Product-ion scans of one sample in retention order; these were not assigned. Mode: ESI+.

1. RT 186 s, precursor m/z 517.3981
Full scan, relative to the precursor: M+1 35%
strong (>30%): 238.141
medium (5-30%): 210.110 215.189
weak (<5%): 215.164 302.245

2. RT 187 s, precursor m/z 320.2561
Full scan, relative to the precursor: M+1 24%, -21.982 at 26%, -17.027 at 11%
strong (>30%): 320.257
weak (<5%): 169.827 213.988 216.851 216.909 216.934 234.255 237.914 290.814

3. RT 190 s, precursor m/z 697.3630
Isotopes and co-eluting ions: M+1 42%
strong (>30%): 400.222 525.181 581.242
medium (5-30%): 60.081 60.977 160.835 302.164 306.038 337.022 393.087 442.441 637.301

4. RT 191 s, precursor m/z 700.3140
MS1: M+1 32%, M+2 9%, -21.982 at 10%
strong (>30%): 659.287

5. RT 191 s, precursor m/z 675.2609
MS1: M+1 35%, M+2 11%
strong (>30%): 60.977 184.073 675.257
medium (5-30%): 53.046 72.982 104.107 129.994 288.886 415.976 434.171 487.046

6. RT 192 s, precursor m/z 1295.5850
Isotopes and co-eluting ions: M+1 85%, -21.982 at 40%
strong (>30%): 659.287

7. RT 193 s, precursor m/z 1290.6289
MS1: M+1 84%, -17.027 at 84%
strong (>30%): 581.243 637.306
medium (5-30%): 337.024 393.087 469.118 525.181
weak (<5%): 104.107

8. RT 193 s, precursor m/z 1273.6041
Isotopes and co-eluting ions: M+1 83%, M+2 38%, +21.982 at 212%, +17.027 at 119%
strong (>30%): 525.180 581.243 637.306
medium (5-30%): 337.024 393.086 469.117
weak (<5%): 104.108 215.153

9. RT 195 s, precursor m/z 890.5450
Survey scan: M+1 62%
strong (>30%): 525.180 581.243 637.306
medium (5-30%): 337.024 393.086 469.116
weak (<5%): 104.107 254.248

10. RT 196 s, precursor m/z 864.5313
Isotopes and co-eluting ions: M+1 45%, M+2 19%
strong (>30%): 525.181 581.243 637.305
medium (5-30%): 104.107 184.074 216.060 228.232 337.023 393.087 469.118
weak (<5%): 147.118 216.085 302.172

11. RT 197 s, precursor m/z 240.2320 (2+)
strong (>30%): 240.232
weak (<5%): 57.070 58.066 69.070 71.086 83.086 85.101 95.086 109.101 183.174

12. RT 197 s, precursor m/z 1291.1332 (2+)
strong (>30%): 581.243 637.305
medium (5-30%): 525.180 582.246 638.309
weak (<5%): 393.087

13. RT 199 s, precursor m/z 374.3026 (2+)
strong (>30%): 374.303
weak (<5%): 55.117 57.747 60.752 89.678 103.257 109.675 117.007 121.419 162.562 169.333 186.679 216.231 216.256 361.614

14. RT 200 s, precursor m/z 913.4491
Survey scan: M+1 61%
strong (>30%): 913.451
medium (5-30%): 216.226
weak (<5%): 104.108 131.021 216.252 227.845 243.103 260.223 413.662 660.287

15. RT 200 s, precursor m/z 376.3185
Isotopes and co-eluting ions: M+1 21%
strong (>30%): 376.318
medium (5-30%): 216.220
weak (<5%): 55.014 157.073 289.030 302.245

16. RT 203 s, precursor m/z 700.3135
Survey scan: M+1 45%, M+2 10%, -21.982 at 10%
strong (>30%): 659.288

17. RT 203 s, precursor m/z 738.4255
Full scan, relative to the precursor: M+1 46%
strong (>30%): 102.128
medium (5-30%): 60.982
weak (<5%): 60.081

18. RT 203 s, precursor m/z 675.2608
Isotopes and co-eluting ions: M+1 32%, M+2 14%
strong (>30%): 60.983 357.412 364.891 398.833 470.456 472.866 641.955 675.256

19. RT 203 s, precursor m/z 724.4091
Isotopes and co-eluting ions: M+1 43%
strong (>30%): 88.113
weak (<5%): 60.984 302.209

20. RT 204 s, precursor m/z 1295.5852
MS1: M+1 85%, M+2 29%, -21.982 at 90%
strong (>30%): 659.287

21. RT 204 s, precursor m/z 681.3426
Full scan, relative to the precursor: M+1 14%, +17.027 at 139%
strong (>30%): 60.982 60.985 122.891 216.775 302.160 338.342 617.703

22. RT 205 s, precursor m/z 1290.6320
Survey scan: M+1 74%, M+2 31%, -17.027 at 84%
strong (>30%): 525.181 581.244 637.306
medium (5-30%): 337.024 393.087
weak (<5%): 104.108 469.116

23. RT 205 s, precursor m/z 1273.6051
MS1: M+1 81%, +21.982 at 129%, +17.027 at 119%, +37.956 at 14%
strong (>30%): 525.181 581.243 637.306
medium (5-30%): 337.024 393.087 469.119
weak (<5%): 104.107

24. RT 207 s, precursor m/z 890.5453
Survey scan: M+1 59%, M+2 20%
strong (>30%): 525.180 581.243 637.307
medium (5-30%): 337.024 393.086 469.117
weak (<5%): 254.247 637.198

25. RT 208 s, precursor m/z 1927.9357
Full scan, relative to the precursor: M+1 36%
strong (>30%): 581.244 637.306 638.310
medium (5-30%): 337.024 393.087 525.181 526.187 582.247
weak (<5%): 469.116

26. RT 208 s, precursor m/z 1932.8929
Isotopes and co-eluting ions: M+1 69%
strong (>30%): 659.288 660.291

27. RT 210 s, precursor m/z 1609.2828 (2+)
strong (>30%): 581.243 637.305
medium (5-30%): 525.181 582.246 638.308

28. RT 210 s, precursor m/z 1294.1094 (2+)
strong (>30%): 581.242 582.246 637.305 638.309 659.287 660.290
medium (5-30%): 525.180 526.185 583.248 584.253 639.312 640.315 661.292
weak (<5%): 393.086 527.186

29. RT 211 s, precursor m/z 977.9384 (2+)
strong (>30%): 659.287
medium (5-30%): 660.290
weak (<5%): 661.295

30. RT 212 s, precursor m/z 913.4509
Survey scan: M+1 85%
strong (>30%): 913.453
weak (<5%): 87.942 104.108 163.812 334.164 654.629 660.287

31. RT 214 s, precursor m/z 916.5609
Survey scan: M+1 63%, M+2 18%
strong (>30%): 525.180 581.243 637.306
medium (5-30%): 337.022 393.086 469.120
weak (<5%): 239.047 525.097

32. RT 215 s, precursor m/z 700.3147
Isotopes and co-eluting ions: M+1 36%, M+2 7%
strong (>30%): 659.288

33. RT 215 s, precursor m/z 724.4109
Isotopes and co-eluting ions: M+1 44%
strong (>30%): 88.113
weak (<5%): 60.981

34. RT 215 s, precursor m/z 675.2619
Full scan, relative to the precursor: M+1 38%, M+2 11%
strong (>30%): 184.074 217.819 293.148 675.259
medium (5-30%): 61.047 61.077 89.060 100.109 217.798 280.135 285.036 640.041

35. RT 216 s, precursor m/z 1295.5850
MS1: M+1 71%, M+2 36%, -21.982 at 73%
strong (>30%): 659.287
medium (5-30%): 215.043
weak (<5%): 215.068

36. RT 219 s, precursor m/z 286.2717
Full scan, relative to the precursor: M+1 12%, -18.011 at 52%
strong (>30%): 286.272
weak (<5%): 58.066 226.180 241.236 268.302

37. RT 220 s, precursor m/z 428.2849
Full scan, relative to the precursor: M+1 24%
strong (>30%): 428.285
weak (<5%): 64.922 135.032 193.960 215.219 267.897 325.328 372.223 380.993

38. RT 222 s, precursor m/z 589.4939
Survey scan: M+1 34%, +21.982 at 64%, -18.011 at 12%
strong (>30%): 589.493
medium (5-30%): 217.156 336.252
weak (<5%): 77.054 145.161 156.032 308.222 485.101 554.459 571.488

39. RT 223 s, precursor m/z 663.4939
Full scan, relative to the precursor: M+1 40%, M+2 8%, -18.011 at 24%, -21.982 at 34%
strong (>30%): 210.110 366.225 663.489
medium (5-30%): 194.115 196.095 214.912 320.257 439.202 495.264
weak (<5%): 60.940 178.120 180.100 224.125 277.082 302.157 373.398 543.386 551.327

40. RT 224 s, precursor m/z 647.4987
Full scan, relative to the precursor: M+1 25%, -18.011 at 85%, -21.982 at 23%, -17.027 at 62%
strong (>30%): 647.490
medium (5-30%): 60.978 184.073 194.114 206.115 220.131 280.151
weak (<5%): 60.938 92.002 154.968 199.167 230.927 247.121 304.281 535.974 598.620

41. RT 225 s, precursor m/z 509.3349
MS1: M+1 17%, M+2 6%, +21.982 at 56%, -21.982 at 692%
strong (>30%): 466.292
medium (5-30%): 100.113 120.966 216.803 346.334 448.283 509.333
weak (<5%): 80.096 111.887 164.009 195.003 386.329

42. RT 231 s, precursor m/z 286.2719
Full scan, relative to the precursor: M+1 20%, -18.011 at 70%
strong (>30%): 286.272
weak (<5%): 58.066 217.987 241.236

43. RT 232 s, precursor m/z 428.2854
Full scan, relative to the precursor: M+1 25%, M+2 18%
strong (>30%): 428.285
weak (<5%): 70.038 215.765 325.330 372.222 412.186

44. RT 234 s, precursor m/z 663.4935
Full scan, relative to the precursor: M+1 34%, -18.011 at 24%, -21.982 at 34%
strong (>30%): 210.110 366.225 663.488
medium (5-30%): 180.100 184.073 196.095 320.255 439.203 495.267 551.326
weak (<5%): 50.042 104.014 164.104 187.845 383.146 543.386 607.390

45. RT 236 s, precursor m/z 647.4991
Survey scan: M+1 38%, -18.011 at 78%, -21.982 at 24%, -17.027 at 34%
strong (>30%): 647.489
medium (5-30%): 60.978 89.060 150.090 184.073 194.115 200.913 220.130 223.118 280.151 318.239 336.252 350.226
weak (<5%): 97.897

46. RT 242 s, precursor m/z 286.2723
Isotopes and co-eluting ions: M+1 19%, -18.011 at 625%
strong (>30%): 286.272
weak (<5%): 58.066 61.007 136.085 145.083 180.137 241.236

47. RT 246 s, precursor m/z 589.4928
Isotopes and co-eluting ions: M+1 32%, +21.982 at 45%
strong (>30%): 589.492
medium (5-30%): 215.239 308.222 336.253
weak (<5%): 95.087 137.906 166.215 215.214 509.005

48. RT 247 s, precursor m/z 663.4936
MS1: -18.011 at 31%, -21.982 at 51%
strong (>30%): 366.225 495.267 663.488
medium (5-30%): 60.977 60.980 180.099 184.073 196.095 210.110 263.879 320.256 406.037 439.202 543.386 551.328
weak (<5%): 203.244

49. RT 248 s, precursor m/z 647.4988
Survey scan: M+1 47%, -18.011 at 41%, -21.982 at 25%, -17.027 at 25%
strong (>30%): 220.131 280.153 647.490
medium (5-30%): 57.070 60.978 194.115 206.114 223.117 243.806 350.228

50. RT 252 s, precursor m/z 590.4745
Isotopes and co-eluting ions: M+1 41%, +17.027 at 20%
strong (>30%): 590.481
medium (5-30%): 214.860 214.887 292.224 320.257
weak (<5%): 60.943 60.946 72.100 89.060 129.152 151.099 308.223

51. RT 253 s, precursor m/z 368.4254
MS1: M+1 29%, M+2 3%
strong (>30%): 368.426
weak (<5%): 60.082 111.856 248.970 327.076

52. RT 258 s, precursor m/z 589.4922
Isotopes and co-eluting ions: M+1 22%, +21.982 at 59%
strong (>30%): 589.490
weak (<5%): 62.956 95.087 146.944 233.890 293.227 308.221 336.252 360.861 554.457 571.488

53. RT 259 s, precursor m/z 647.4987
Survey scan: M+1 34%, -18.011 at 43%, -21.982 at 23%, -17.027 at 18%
strong (>30%): 60.977 194.115 206.115 220.131 223.117 280.152
medium (5-30%): 60.981 81.019 107.849 180.100 302.216 318.240 336.252 355.827 419.009

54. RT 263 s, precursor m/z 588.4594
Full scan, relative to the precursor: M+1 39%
strong (>30%): 588.462
medium (5-30%): 292.224 320.256
weak (<5%): 98.928 104.965 291.193 302.171 319.225 533.876

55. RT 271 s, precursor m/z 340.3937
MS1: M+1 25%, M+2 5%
strong (>30%): 340.394
weak (<5%): 60.081 60.895 215.069 215.095 312.221

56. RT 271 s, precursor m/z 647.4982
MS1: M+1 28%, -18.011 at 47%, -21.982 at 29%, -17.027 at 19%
strong (>30%): 60.979 220.130 280.152 350.229
medium (5-30%): 52.926 71.086 180.099 194.115 223.117 336.254

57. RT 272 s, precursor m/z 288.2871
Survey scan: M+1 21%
strong (>30%): 288.287
weak (<5%): 90.977 116.071 216.978

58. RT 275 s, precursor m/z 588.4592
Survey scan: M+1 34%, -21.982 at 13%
strong (>30%): 588.461
medium (5-30%): 291.192 292.224 320.256
weak (<5%): 216.850 265.208 302.372 318.239 319.225 401.798 463.112

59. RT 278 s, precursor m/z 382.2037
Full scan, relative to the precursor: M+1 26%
strong (>30%): 354.209
medium (5-30%): 352.193 382.205
weak (<5%): 89.965 128.964 334.184 336.199

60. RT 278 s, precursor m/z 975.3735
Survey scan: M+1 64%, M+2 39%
strong (>30%): 975.375
medium (5-30%): 104.108 511.136
weak (<5%): 89.060 94.062 167.086 277.213 512.147 523.911 726.243 745.355

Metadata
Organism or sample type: Mus musculus
MS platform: Thermo Q Exactive HF-X Orbitrap
Genotype: wild type
Extract: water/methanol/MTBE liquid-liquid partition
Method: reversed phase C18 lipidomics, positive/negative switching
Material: liver
Strain: C57BL/6J
Run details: experimental factor(s): p53 +/+
Dataset: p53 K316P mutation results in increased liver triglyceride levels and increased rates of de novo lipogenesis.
